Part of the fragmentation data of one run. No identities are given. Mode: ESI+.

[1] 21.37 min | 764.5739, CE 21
- top [above 70% of base peak]: 102.1277
- high [30-70%]: 764.5742

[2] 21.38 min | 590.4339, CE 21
- top [above 70% of base peak]: 102.1277
- mid [10-30%]: 590.4338 / 330.8448 / 317.3051

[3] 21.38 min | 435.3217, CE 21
- top [above 70% of base peak]: 435.3262
- high [30-70%]: 398.2738 / 291.8029 / 62.0431

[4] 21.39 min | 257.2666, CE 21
- top [above 70% of base peak]: 257.2668
- low [below 10%]: 204.9091 / 196.0047 / 195.0125 / 146.1108 / 59.0469 / 54.0677

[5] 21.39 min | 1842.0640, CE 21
- top [above 70% of base peak]: 1725.5648
- high [30-70%]: 1063.9601 / 744.6396 / 575.3548 / 475.5304 / 359.8380 / 352.9439 / 341.6208

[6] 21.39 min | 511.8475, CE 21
- top [above 70% of base peak]: 469.8012 / 406.7922 / 133.0858 / 89.0600
- high [30-70%]: 296.3236 / 169.1392 / 125.9584

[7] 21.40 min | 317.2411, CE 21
- top [above 70% of base peak]: 102.1277
- mid [10-30%]: 268.8002

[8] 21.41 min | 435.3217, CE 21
- top [above 70% of base peak]: 239.1985 / 196.0598 / 149.0233 / 142.0340 / 67.9168

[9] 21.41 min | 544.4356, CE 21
- top [above 70% of base peak]: 227.0829 / 202.0899
- high [30-70%]: 540.5991 / 491.5676 / 384.9027 / 221.7520

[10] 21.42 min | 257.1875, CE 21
- top [above 70% of base peak]: 257.1876
- low [below 10%]: 198.2098 / 195.0125 / 115.9221 / 58.0250

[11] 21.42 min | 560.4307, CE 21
- top [above 70% of base peak]: 170.1542
- high [30-70%]: 449.9567 / 435.3029 / 344.2959 / 169.1953

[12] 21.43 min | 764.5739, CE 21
- top [above 70% of base peak]: 102.1276
- mid [10-30%]: 747.9762 / 682.1871 / 643.2715 / 604.1145 / 527.8298 / 257.9285 / 235.0132 / 134.9980 / 118.9266 / 103.1311 / 85.0841

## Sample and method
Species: Homo sapiens; human cytomegalovirus
Mass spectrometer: Thermo Orbitrap Exploris 240
Time: 72 hours post infection
Strain: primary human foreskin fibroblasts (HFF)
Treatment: HCMV infection with vehicle (water)
Material: cultured primary fibroblast cells
Method: positive mode, reversed phase C18
Sample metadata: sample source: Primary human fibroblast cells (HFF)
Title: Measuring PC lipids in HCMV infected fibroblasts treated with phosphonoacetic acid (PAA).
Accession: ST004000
